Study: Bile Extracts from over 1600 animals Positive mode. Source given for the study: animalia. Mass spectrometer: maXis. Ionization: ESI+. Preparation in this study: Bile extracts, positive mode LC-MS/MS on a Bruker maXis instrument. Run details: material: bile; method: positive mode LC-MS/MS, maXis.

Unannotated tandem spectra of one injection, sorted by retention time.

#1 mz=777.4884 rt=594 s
large, above 40% of base peak at m/z 641.510, 642.522.
medium, 10-40% at m/z 200.955, 226.956, 643.525.
small, below 10% at m/z 158.950, 184.067, 216.926, 294.926, 336.928, 369.172, 377.018, 404.906, 435.179, 502.852, 585.006, 640.507, 642.458.

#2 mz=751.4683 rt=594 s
large, above 40% of base peak at m/z 615.498.
medium, 10-40% at m/z 616.497, 617.503, 685.424, 686.424.
small, below 10% at m/z 158.959, 206.889, 216.931, 226.944, 313.280, 342.862, 352.894, 362.926, 494.454, 495.269, 549.346, 618.521, 749.506, 749.600.

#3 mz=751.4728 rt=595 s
large, above 40% of base peak at m/z 615.494, 616.495.
medium, 10-40% at m/z 617.495, 685.346, 685.441.
small, below 10% at m/z 135.014, 158.967, 175.023, 176.072, 204.068, 210.896, 226.956, 227.952, 255.213, 327.226, 359.247, 616.368, 618.505, 685.028, 686.443, 687.415, 749.571.

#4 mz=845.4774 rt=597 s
large, above 40% of base peak at m/z 158.969, 226.951.
medium, 10-40% at m/z 200.959, 641.506, 642.516.
small, below 10% at m/z 111.046, 178.126, 182.120, 184.894, 200.926, 216.921, 227.951, 404.891, 447.852, 465.065, 843.653.

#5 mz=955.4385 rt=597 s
large, above 40% of base peak at m/z 226.952.
medium, 10-40% at m/z 158.967, 294.930, 294.952.
small, below 10% at m/z 135.013, 206.912, 216.931, 226.862, 256.977, 267.067, 290.038, 291.200, 326.054, 362.923, 406.955, 615.475, 637.450, 953.560.

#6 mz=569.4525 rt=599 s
large, above 40% of base peak at m/z 158.967, 226.954, 569.457.
small, below 10% at m/z 158.927, 162.054, 227.961, 228.960, 248.160, 258.982, 265.266, 294.952, 299.123, 312.323, 317.153, 497.348, 567.411.

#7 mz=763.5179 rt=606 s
large, above 40% of base peak at m/z 226.954, 569.457, 570.457.
medium, 10-40% at m/z 158.967, 216.923, 217.046, 218.926, 571.459.
small, below 10% at m/z 132.998, 175.030, 184.075, 200.958, 216.893, 218.055, 285.942, 294.927, 307.017, 336.930, 352.858, 352.890, 354.896, 380.329, 409.986, 488.871, 528.884, 569.315, 570.379, 572.462.

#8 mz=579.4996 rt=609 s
large, above 40% of base peak at m/z 579.491.
medium, 10-40% at m/z 210.109, 226.953.
small, below 10% at m/z 175.035, 201.173, 211.112, 463.250, 577.422.

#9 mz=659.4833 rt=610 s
large, above 40% of base peak at m/z 591.496.
medium, 10-40% at m/z 592.494, 593.512.
small, below 10% at m/z 158.937, 158.962, 200.955, 216.919, 226.949, 270.968, 301.205, 318.183, 591.120, 591.342, 592.348, 592.417.

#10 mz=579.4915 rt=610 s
large, above 40% of base peak at m/z 579.491.
small, below 10% at m/z 158.966, 210.105, 284.996, 324.270, 577.435.

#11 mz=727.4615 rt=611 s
large, above 40% of base peak at m/z 591.492, 592.495, 685.432.
medium, 10-40% at m/z 593.492, 686.444, 725.600.
small, below 10% at m/z 158.960, 184.903, 216.921, 226.959, 301.095, 301.209, 357.222, 371.847, 501.249, 590.507, 591.298, 591.348, 592.376, 593.409, 594.520, 684.703, 685.270, 685.328, 687.453, 725.419.

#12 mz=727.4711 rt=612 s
large, above 40% of base peak at m/z 591.492, 592.498.
medium, 10-40% at m/z 593.494, 685.428, 686.438.
small, below 10% at m/z 135.009, 158.968, 161.023, 226.954, 592.379, 687.438, 725.462, 725.589.

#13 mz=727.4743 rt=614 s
large, above 40% of base peak at m/z 591.500, 685.434.
medium, 10-40% at m/z 591.379, 591.414, 592.508, 593.489, 686.437, 687.449.
small, below 10% at m/z 135.009, 157.000, 158.965, 344.110, 591.287, 685.255, 685.320, 686.357, 725.595.

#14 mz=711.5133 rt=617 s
large, above 40% of base peak at m/z 643.524.
medium, 10-40% at m/z 644.530, 645.522.
small, below 10% at m/z 327.218, 328.221, 643.395, 644.366, 644.426, 646.541.

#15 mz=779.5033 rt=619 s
large, above 40% of base peak at m/z 643.513.
medium, 10-40% at m/z 158.969, 644.524, 645.522.
small, below 10% at m/z 158.947, 174.214, 200.952, 226.950, 374.240, 643.253, 643.353, 646.118, 777.570.

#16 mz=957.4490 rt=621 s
large, above 40% of base peak at m/z 226.953.
medium, 10-40% at m/z 158.969, 294.940.
small, below 10% at m/z 158.908, 227.962, 362.923, 505.828, 590.943, 617.499.

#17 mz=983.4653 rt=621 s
large, above 40% of base peak at m/z 226.955.
medium, 10-40% at m/z 158.971, 294.949.
small, below 10% at m/z 158.950, 186.994, 469.995, 643.547, 644.540.

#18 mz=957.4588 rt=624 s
large, above 40% of base peak at m/z 226.954.
medium, 10-40% at m/z 158.969, 294.939.
small, below 10% at m/z 106.960, 160.963, 184.885, 222.977, 227.931, 270.974, 294.867, 294.899, 297.146, 362.907, 362.930, 617.453, 618.499.

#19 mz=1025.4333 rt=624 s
large, above 40% of base peak at m/z 226.953.
medium, 10-40% at m/z 158.967, 362.915.
small, below 10% at m/z 226.901, 227.959, 228.957, 265.977, 294.886, 294.919, 320.868, 362.956, 420.881, 430.909.

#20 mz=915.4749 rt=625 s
large, above 40% of base peak at m/z 226.954.
medium, 10-40% at m/z 158.967, 294.943.
small, below 10% at m/z 158.941, 200.959, 206.886, 226.894, 227.955, 252.882, 430.903, 587.967, 643.507.

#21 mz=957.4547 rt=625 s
large, above 40% of base peak at m/z 226.953.
medium, 10-40% at m/z 158.969, 294.942.
small, below 10% at m/z 135.008, 159.980, 198.991, 216.923, 362.930, 430.896.

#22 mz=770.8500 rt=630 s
large, above 40% of base peak at m/z 226.953.
medium, 10-40% at m/z 158.964, 362.921.
small, below 10% at m/z 108.998, 200.958, 226.849, 226.896, 270.981, 294.881, 294.924, 430.861, 430.915, 513.304, 632.545, 643.539, 729.575.

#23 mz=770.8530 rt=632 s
large, above 40% of base peak at m/z 226.953.
medium, 10-40% at m/z 158.962, 362.939.
small, below 10% at m/z 135.008, 218.915, 226.905, 227.959, 294.919, 294.946, 362.906, 430.903, 513.292, 513.331, 551.500, 618.482, 643.528.

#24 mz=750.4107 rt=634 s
large, above 40% of base peak at m/z 709.381, 710.383, 711.382.
medium, 10-40% at m/z 226.953, 712.380.
small, below 10% at m/z 135.010, 158.974, 177.074, 206.895, 270.974, 362.932, 424.943, 598.809, 616.572, 617.431, 617.479, 617.514, 617.573, 618.471, 618.511, 693.342, 694.351, 708.864, 709.145, 709.200, 711.187, 711.477, 747.575.

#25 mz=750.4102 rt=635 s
large, above 40% of base peak at m/z 709.378, 710.382, 711.374.
medium, 10-40% at m/z 226.952, 617.515, 712.392.
small, below 10% at m/z 135.011, 158.970, 216.919, 243.935, 270.970, 616.554, 618.518, 655.294, 663.455, 685.431, 693.330, 693.368, 709.190, 710.164, 710.211, 710.274, 713.388, 713.473, 747.547, 750.404.

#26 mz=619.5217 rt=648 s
large, above 40% of base peak at m/z 540.012, 558.014, 619.528.
medium, 10-40% at m/z 134.996, 269.937, 288.944, 289.936, 291.934, 329.951, 415.970, 455.981, 475.987, 477.924, 477.993, 496.021, 617.514, 617.556.

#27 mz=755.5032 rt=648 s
large, above 40% of base peak at m/z 619.526, 620.520.
medium, 10-40% at m/z 619.437, 621.519, 753.628.
small, below 10% at m/z 156.939, 158.970, 162.999, 216.911, 278.880, 281.000, 342.861, 370.023, 483.009, 617.504, 619.270, 620.425.

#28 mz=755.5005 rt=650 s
large, above 40% of base peak at m/z 619.525.
medium, 10-40% at m/z 158.967, 620.526.
small, below 10% at m/z 149.024, 164.106, 174.015, 226.949, 270.159, 280.986, 301.191, 419.000, 617.518, 619.401, 620.411, 621.535, 711.350, 712.365, 753.574.

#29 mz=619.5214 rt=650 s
large, above 40% of base peak at m/z 539.989, 619.519.
medium, 10-40% at m/z 158.971, 226.953, 270.969, 281.002, 329.924, 331.906, 351.805, 351.948, 373.951, 393.969, 415.957, 456.006, 475.987, 477.928, 477.955, 557.901, 558.017, 616.551.

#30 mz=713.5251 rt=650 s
large, above 40% of base peak at m/z 645.540, 646.541.
medium, 10-40% at m/z 647.555.
small, below 10% at m/z 265.966, 324.129, 445.010, 457.334, 460.944, 643.506, 645.413, 646.469, 648.488, 710.535, 710.643.

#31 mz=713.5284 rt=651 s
large, above 40% of base peak at m/z 645.538, 646.540.
medium, 10-40% at m/z 647.546.
small, below 10% at m/z 158.955, 174.025, 200.950, 218.929, 226.959, 229.999, 309.005, 327.218, 329.240, 330.258, 365.193, 645.352, 646.382, 647.415, 710.604, 711.422, 711.496, 711.592.

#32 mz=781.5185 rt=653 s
large, above 40% of base peak at m/z 645.539.
medium, 10-40% at m/z 226.952, 646.548, 647.548.
small, below 10% at m/z 158.961, 184.072, 234.987, 374.885, 643.519, 646.454, 647.004, 647.479.

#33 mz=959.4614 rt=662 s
large, above 40% of base peak at m/z 226.954.
medium, 10-40% at m/z 158.970, 294.938.
small, below 10% at m/z 135.010, 158.935, 176.982, 200.960, 265.960, 274.941, 284.022, 362.930, 366.955, 466.804, 619.530.

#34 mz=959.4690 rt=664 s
large, above 40% of base peak at m/z 158.967, 226.949.
medium, 10-40% at m/z 270.965, 619.524.
small, below 10% at m/z 132.995, 197.967, 279.156, 294.934, 299.123, 409.862, 416.976, 440.944, 755.002.

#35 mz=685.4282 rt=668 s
large, above 40% of base peak at m/z 685.438.
medium, 10-40% at m/z 158.964, 226.952, 619.509.
small, below 10% at m/z 167.031, 192.945, 314.273, 496.992, 619.350, 620.514, 620.560.

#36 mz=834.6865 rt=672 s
large, above 40% of base peak at m/z 226.954.
medium, 10-40% at m/z 294.942, 362.922, 430.914, 834.682.
small, below 10% at m/z 135.011, 158.925, 158.968, 227.945, 244.998, 292.962, 292.982, 341.191, 498.917, 566.879.

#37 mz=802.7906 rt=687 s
large, above 40% of base peak at m/z 226.952.
medium, 10-40% at m/z 158.968, 362.927, 670.550, 670.612, 671.619.
small, below 10% at m/z 256.866, 265.963, 270.977, 294.886, 294.941, 304.950, 324.893, 326.895, 337.212, 339.155, 368.230, 411.903, 430.905, 464.155, 486.953, 600.905, 603.568, 670.469, 800.673.

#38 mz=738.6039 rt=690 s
large, above 40% of base peak at m/z 226.953, 670.610.
medium, 10-40% at m/z 158.970, 671.617, 672.616.
small, below 10% at m/z 122.981, 175.039, 227.948, 228.957, 259.960, 309.171, 362.879, 362.932, 430.885, 430.927, 670.402, 670.492, 735.588, 736.431.

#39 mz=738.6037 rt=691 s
large, above 40% of base peak at m/z 226.956, 670.566, 670.618, 671.607.
medium, 10-40% at m/z 158.966, 200.952.
small, below 10% at m/z 129.954, 134.997, 160.923, 275.070, 294.913, 362.930, 430.913, 467.176, 671.516, 672.601, 673.620.

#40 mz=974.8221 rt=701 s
large, above 40% of base peak at m/z 226.954, 362.929, 430.913.
medium, 10-40% at m/z 158.970, 294.937, 498.897.
small, below 10% at m/z 176.079, 227.951, 293.992, 298.027, 311.949, 432.919, 499.916, 566.863, 613.182, 634.870, 798.662, 835.678.

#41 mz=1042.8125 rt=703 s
large, above 40% of base peak at m/z 226.954, 362.925, 430.907.
medium, 10-40% at m/z 158.967, 294.929, 294.951, 498.903, 566.882, 634.868.
small, below 10% at m/z 129.996, 200.951, 227.956, 228.965, 270.973, 324.224, 324.891, 336.911, 363.932, 384.962, 406.335, 430.787, 431.910, 442.852, 499.906, 637.025, 770.846, 837.708.

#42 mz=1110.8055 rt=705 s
large, above 40% of base peak at m/z 226.955, 362.931, 430.922.
medium, 10-40% at m/z 294.945, 498.897, 566.840, 566.892, 634.885, 702.885.
small, below 10% at m/z 158.971, 191.049, 200.961, 270.979, 431.924, 457.340, 464.207, 496.870, 498.782, 542.929, 567.896, 770.854, 838.814.

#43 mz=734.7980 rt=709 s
large, above 40% of base peak at m/z 158.966, 226.951.
medium, 10-40% at m/z 294.915, 362.928, 430.915.
small, below 10% at m/z 107.975, 184.077, 226.917, 227.958, 294.942, 308.013, 325.894, 329.208, 346.977, 348.986, 499.883.

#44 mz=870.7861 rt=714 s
large, above 40% of base peak at m/z 226.955.
medium, 10-40% at m/z 158.966, 294.950, 362.903, 362.928, 430.907.
small, below 10% at m/z 145.063, 200.953, 226.805, 226.885, 227.957, 256.970, 270.983, 294.923, 390.945, 405.856, 460.868, 802.298.

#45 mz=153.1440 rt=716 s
large, above 40% of base peak at m/z 153.145.
medium, 10-40% at m/z 96.089, 125.114.
small, below 10% at m/z 109.082, 111.101.

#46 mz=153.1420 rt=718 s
large, above 40% of base peak at m/z 153.143.
medium, 10-40% at m/z 96.087, 125.114.
small, below 10% at m/z 124.102.

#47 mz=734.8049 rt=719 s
large, above 40% of base peak at m/z 158.967, 226.954.
medium, 10-40% at m/z 362.930.
small, below 10% at m/z 175.025, 184.063, 184.901, 227.960, 228.991, 286.081, 294.936, 310.906, 312.052, 324.902, 342.908, 362.883, 430.923, 435.008, 499.922, 667.441, 670.608.

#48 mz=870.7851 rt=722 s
large, above 40% of base peak at m/z 226.953.
medium, 10-40% at m/z 158.963, 362.930.
small, below 10% at m/z 135.007, 200.954, 227.956, 243.947, 244.981, 256.949, 270.981, 292.962, 294.928, 311.933, 312.052, 322.988, 323.943, 342.880, 392.897, 393.887, 412.931, 430.921, 462.982, 479.206, 498.906, 702.824, 806.666.

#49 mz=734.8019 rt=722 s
large, above 40% of base peak at m/z 226.953.
medium, 10-40% at m/z 158.967, 294.936, 362.926.
small, below 10% at m/z 135.004, 148.956, 158.930, 162.055, 184.074, 189.056, 200.956, 216.900, 218.897, 228.061, 324.894, 363.923, 395.017, 420.823, 430.905, 466.901, 597.448, 670.550, 673.022.

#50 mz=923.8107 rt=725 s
large, above 40% of base peak at m/z 226.952.
medium, 10-40% at m/z 158.963, 200.955, 227.955, 243.943, 294.940, 362.926, 379.926, 430.928, 447.901.
small, below 10% at m/z 135.009, 173.127, 218.911, 251.008, 308.950, 311.000, 311.922, 312.993, 336.886, 336.931, 348.986, 430.892, 447.852, 498.865, 515.879, 516.940, 583.890, 846.866.

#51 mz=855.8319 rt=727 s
large, above 40% of base peak at m/z 226.955.
medium, 10-40% at m/z 158.968, 200.959, 243.945, 362.926.
small, below 10% at m/z 135.005, 162.053, 216.926, 227.960, 241.959, 244.982, 248.089, 270.981, 294.915, 311.885, 311.931, 312.063, 315.117, 336.922, 379.860, 379.902, 420.899, 430.918, 447.873, 447.909, 448.930, 498.890, 515.878.
